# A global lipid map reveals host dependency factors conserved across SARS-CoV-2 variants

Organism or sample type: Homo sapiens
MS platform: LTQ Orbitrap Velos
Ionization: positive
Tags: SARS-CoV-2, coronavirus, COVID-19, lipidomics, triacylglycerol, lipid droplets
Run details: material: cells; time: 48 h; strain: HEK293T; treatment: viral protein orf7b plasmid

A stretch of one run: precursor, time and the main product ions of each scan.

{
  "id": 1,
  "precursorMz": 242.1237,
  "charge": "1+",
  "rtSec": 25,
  "msms": [[224.2647, 100], [225.2031, 92], [208.2394, 38], [201.0175, 27], [139.1382, 11], [170.1299, 3]]
}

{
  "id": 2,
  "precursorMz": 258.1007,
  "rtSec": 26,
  "msms": [[258.0973, 100], [170.1810, 2], [97.0645, 2], [100.0154, 2], [167.7980, 2], [226.0425, 2], [208.0594, 2]]
}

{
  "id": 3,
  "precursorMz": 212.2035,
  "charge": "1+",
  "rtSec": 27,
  "msms": [[72.0530, 100], [152.1543, 62], [195.2227, 39], [179.0912, 36], [194.2186, 33], [178.2109, 19], [140.1254, 19], [124.1081, 17], [144.0840, 17], [138.1541, 16], [150.1589, 7], [177.0869, 3], [127.0881, 3]]
}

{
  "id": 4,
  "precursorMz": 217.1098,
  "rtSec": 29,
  "msms": [[199.1880, 100], [173.0635, 73], [155.0721, 70], [158.0650, 20], [125.0791, 17], [111.0903, 14], [81.0082, 9], [159.0363, 4], [175.1593, 3]]
}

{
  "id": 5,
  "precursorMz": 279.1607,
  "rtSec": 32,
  "msms": [[205.1326, 100], [233.2853, 25], [149.1097, 16], [147.0840, 12], [261.2099, 11], [137.0981, 10], [243.2595, 10], [167.1228, 9], [221.0681, 9], [219.1059, 7], [206.2455, 7], [237.2644, 7], [136.1758, 6], [191.1569, 3]]
}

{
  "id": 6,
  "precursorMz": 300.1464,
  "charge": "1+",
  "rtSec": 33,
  "msms": [[283.1973, 100], [269.3277, 22], [257.2777, 17], [159.1009, 17], [155.1805, 15], [212.1859, 10], [123.1136, 8], [264.2283, 7], [81.0298, 7], [225.1421, 5], [240.1256, 4], [122.0596, 4], [258.2702, 3]]
}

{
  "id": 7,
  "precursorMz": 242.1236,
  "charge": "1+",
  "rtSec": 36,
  "msms": [[225.2643, 100], [224.1972, 88], [142.1802, 72], [207.0839, 33], [157.1694, 28], [132.1369, 24], [196.1588, 6], [144.1500, 5], [213.1943, 5], [200.0236, 4], [182.0713, 2]]
}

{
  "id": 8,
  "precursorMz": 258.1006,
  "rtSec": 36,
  "msms": [[258.0972, 100], [200.9808, 2], [143.9545, 2], [170.9121, 2], [225.8084, 2], [225.9533, 2], [122.9829, 1]]
}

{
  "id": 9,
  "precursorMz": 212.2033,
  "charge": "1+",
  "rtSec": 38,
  "msms": [[86.0863, 100], [194.2178, 67], [155.0899, 40], [123.1322, 39], [138.1700, 37], [152.1180, 30], [179.2186, 29], [180.2321, 23], [156.0947, 19], [136.1746, 12]]
}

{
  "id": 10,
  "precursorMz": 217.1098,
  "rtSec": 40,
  "msms": [[173.1712, 100], [155.1465, 85], [199.1609, 82], [129.0951, 31], [157.9235, 6], [109.1343, 5], [119.0187, 3], [175.1577, 2]]
}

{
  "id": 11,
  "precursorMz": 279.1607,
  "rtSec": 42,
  "msms": [[205.1377, 100], [221.1948, 40], [135.1571, 37], [149.0518, 27], [141.1577, 20], [223.2600, 18], [183.1423, 10], [137.1086, 9], [260.1996, 8], [109.1436, 7], [192.1451, 5], [81.1091, 5], [145.1851, 5], [57.0857, 4], [139.1782, 4]]
}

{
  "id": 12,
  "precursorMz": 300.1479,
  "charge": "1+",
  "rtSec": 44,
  "msms": [[283.3152, 100], [258.7217, 44], [210.0563, 26], [247.1565, 20], [281.1574, 20], [207.1742, 15], [269.2291, 8], [125.1450, 7], [232.1843, 6], [226.0981, 5]]
}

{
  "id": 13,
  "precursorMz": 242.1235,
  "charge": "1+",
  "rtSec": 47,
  "msms": [[225.1770, 100], [183.1625, 33], [214.1911, 28], [174.2037, 19], [182.1802, 13], [123.0404, 12], [60.0421, 11], [82.9398, 10], [101.9707, 10], [223.1319, 9], [207.2259, 6], [85.0801, 3]]
}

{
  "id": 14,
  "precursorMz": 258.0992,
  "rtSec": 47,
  "msms": [[258.0969, 100], [238.1683, 2], [226.0793, 2], [100.0174, 2], [243.1254, 2], [177.8291, 2], [102.1284, 2]]
}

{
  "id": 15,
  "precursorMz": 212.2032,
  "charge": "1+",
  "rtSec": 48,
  "msms": [[179.1764, 100], [140.9154, 33], [194.2504, 22], [153.0937, 20], [85.0652, 18], [121.1616, 10]]
}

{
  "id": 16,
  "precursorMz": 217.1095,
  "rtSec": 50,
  "msms": [[155.0439, 100], [199.1785, 69], [173.1875, 55], [159.0153, 11], [158.0712, 11], [156.9837, 3], [111.0654, 3]]
}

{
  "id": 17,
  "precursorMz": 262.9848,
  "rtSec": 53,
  "msms": [[123.1039, 100], [245.2096, 98], [246.1514, 80], [104.9882, 75], [121.1071, 70], [152.8222, 52], [204.9021, 29], [174.9921, 23], [191.0015, 20], [180.9490, 14], [235.7513, 9]]
}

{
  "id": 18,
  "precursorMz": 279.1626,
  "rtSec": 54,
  "msms": [[205.2068, 100], [221.0480, 25], [149.0895, 24], [203.1034, 13], [123.1097, 13], [109.1002, 13], [243.2303, 11], [251.2692, 9], [111.1386, 9], [129.1457, 9], [139.0718, 8], [157.0035, 7], [165.1709, 6], [260.2499, 6], [209.2518, 6], [196.8731, 5], [79.0091, 4], [58.9812, 4], [161.1382, 2], [163.0638, 2]]
}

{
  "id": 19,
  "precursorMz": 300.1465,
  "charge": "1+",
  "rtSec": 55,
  "msms": [[283.2656, 100], [241.0245, 35], [282.2870, 33], [268.3170, 33], [159.1666, 24], [226.2469, 8], [128.9639, 4]]
}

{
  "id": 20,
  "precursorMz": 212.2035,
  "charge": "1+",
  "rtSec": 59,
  "msms": [[136.1670, 100], [72.0517, 80], [195.1269, 59], [170.1686, 20], [178.2056, 3]]
}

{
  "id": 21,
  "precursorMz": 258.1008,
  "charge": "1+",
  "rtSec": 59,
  "msms": [[258.0974, 100], [165.9167, 2], [105.9838, 2], [126.8798, 2], [106.0088, 2], [112.0047, 2]]
}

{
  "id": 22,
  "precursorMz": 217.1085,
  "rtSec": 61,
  "msms": [[173.1233, 100], [155.0530, 92], [199.1869, 85], [129.1125, 36], [143.1412, 28], [158.0388, 14], [157.0990, 9], [111.1184, 7], [82.9550, 3]]
}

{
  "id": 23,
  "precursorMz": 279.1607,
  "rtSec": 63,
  "msms": [[220.9715, 100], [147.9996, 43], [115.1300, 39], [181.1204, 38], [95.8866, 35], [164.8618, 34], [212.1533, 34], [132.9766, 33]]
}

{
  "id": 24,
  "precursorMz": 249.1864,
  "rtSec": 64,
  "msms": [[161.1389, 100], [176.1412, 85], [133.1203, 19], [160.2031, 18], [175.2099, 8], [118.1420, 7], [231.9544, 7], [119.1221, 6], [147.1706, 6], [139.1776, 5], [213.2300, 3]]
}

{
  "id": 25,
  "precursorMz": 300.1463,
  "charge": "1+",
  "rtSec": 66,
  "msms": [[283.3516, 100], [282.2530, 35], [94.9997, 20], [81.0402, 18], [199.1013, 17], [215.1013, 16], [208.2290, 15], [240.9332, 13], [202.0649, 10], [123.1069, 8], [140.9982, 7], [256.9621, 7], [99.8967, 5], [228.1281, 5], [226.2886, 3]]
}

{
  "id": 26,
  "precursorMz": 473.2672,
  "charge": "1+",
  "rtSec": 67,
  "msms": [[455.1960, 100], [388.1436, 71], [301.7425, 53], [464.4636, 45], [323.1423, 37], [417.1133, 34], [354.8552, 22], [413.7478, 22], [339.1758, 17], [343.1718, 16], [392.2344, 14], [330.2170, 12], [242.2938, 12], [437.2439, 11], [456.3565, 10], [358.3497, 10], [404.8612, 8], [391.4156, 8], [357.3070, 7], [425.2628, 7], [424.3559, 6], [137.0973, 4]]
}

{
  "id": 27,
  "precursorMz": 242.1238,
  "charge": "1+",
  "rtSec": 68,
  "msms": [[225.1735, 100], [224.2152, 83], [208.0242, 24], [112.1460, 21], [207.2440, 12], [182.2353, 11], [198.0013, 6], [83.0694, 4], [170.1702, 2]]
}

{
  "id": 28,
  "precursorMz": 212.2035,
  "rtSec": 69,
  "msms": [[179.2229, 100], [178.1979, 68], [195.1920, 66], [153.1658, 66], [180.1754, 51], [136.1657, 26], [58.0667, 12]]
}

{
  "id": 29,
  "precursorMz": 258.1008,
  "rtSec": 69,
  "msms": [[258.0973, 100], [183.2337, 2], [226.2642, 2], [193.0014, 2], [208.7692, 2]]
}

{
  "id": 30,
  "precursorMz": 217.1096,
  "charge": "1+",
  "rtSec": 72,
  "msms": [[173.1845, 100], [199.2248, 63], [155.1388, 46], [143.1906, 19], [158.1201, 8], [125.1066, 6], [128.0961, 5], [157.0827, 5]]
}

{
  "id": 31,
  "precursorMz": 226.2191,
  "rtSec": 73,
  "msms": [[209.2200, 100], [150.1913, 78], [136.1381, 70], [208.2599, 52], [166.2050, 47], [193.2380, 27], [198.1533, 19], [194.1271, 19], [155.1579, 13], [180.1815, 12], [141.1780, 11], [178.1958, 10], [168.1766, 9], [167.1687, 3]]
}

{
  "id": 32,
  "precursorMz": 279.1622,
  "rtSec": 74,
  "msms": [[220.9727, 100], [163.1307, 29], [131.9994, 28], [190.7962, 27], [98.1275, 26], [148.0533, 25]]
}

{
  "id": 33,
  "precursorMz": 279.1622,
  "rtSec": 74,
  "msms": [[148.9802, 100], [205.0882, 96], [181.1351, 38], [243.2681, 38], [223.2406, 32], [220.9752, 14], [163.1600, 12], [133.0815, 7], [204.1727, 7], [186.8301, 5], [140.0883, 5], [233.2388, 3], [196.8989, 3], [179.1441, 2]]
}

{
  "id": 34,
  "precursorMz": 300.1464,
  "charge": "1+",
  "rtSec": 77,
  "msms": [[283.1185, 100], [282.3317, 81], [200.2341, 39], [254.2476, 36], [71.0319, 21], [95.1098, 21], [218.1571, 18], [236.1502, 18], [264.8924, 16], [240.0758, 15], [255.3091, 13], [155.2025, 11], [273.0141, 9], [162.9073, 9], [123.1063, 8], [85.0447, 6], [243.2607, 5]]
}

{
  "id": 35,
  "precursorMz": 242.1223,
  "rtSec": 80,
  "msms": [[224.1402, 100], [225.2430, 48], [198.0382, 12], [130.1396, 9], [223.0431, 7], [200.9648, 6], [150.1813, 3]]
}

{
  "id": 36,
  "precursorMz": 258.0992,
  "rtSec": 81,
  "msms": [[258.0975, 100], [208.2461, 2]]
}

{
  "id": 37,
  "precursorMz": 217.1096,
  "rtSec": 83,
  "msms": [[173.1717, 100], [155.0990, 65], [199.1102, 29], [130.0933, 10], [158.0428, 9], [129.0839, 8], [171.8988, 7], [185.1897, 6], [111.0874, 5], [99.0485, 5], [85.0523, 3]]
}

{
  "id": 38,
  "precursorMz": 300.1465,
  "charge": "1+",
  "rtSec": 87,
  "msms": [[282.2513, 100], [283.3017, 72], [226.1847, 23], [112.1537, 15], [242.2669, 10], [205.2207, 9], [243.2615, 9], [111.1434, 9], [210.2407, 6], [141.1169, 4], [215.0527, 4], [161.0074, 4], [201.1797, 4], [228.0651, 3]]
}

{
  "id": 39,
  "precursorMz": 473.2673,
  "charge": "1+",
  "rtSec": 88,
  "msms": [[391.1158, 100], [415.1873, 53], [452.8535, 52], [455.3774, 43], [297.0149, 27], [262.2490, 26], [357.2339, 19], [195.1736, 18], [248.9438, 18], [267.0717, 16], [429.3486, 14], [237.2327, 14], [435.2086, 12], [456.3179, 11], [427.0914, 10], [391.9357, 10], [313.2053, 9], [411.2223, 9], [142.9116, 8], [161.1853, 8], [255.1844, 8], [366.1600, 7], [414.0877, 4], [102.0915, 3], [413.1772, 3], [405.0004, 2]]
}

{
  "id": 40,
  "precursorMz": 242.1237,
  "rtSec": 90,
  "msms": [[224.1258, 100], [207.2451, 65], [181.9829, 24], [183.8440, 14], [167.0408, 13], [206.1425, 13], [214.2513, 8], [78.9154, 6], [124.1528, 4], [223.2055, 4]]
}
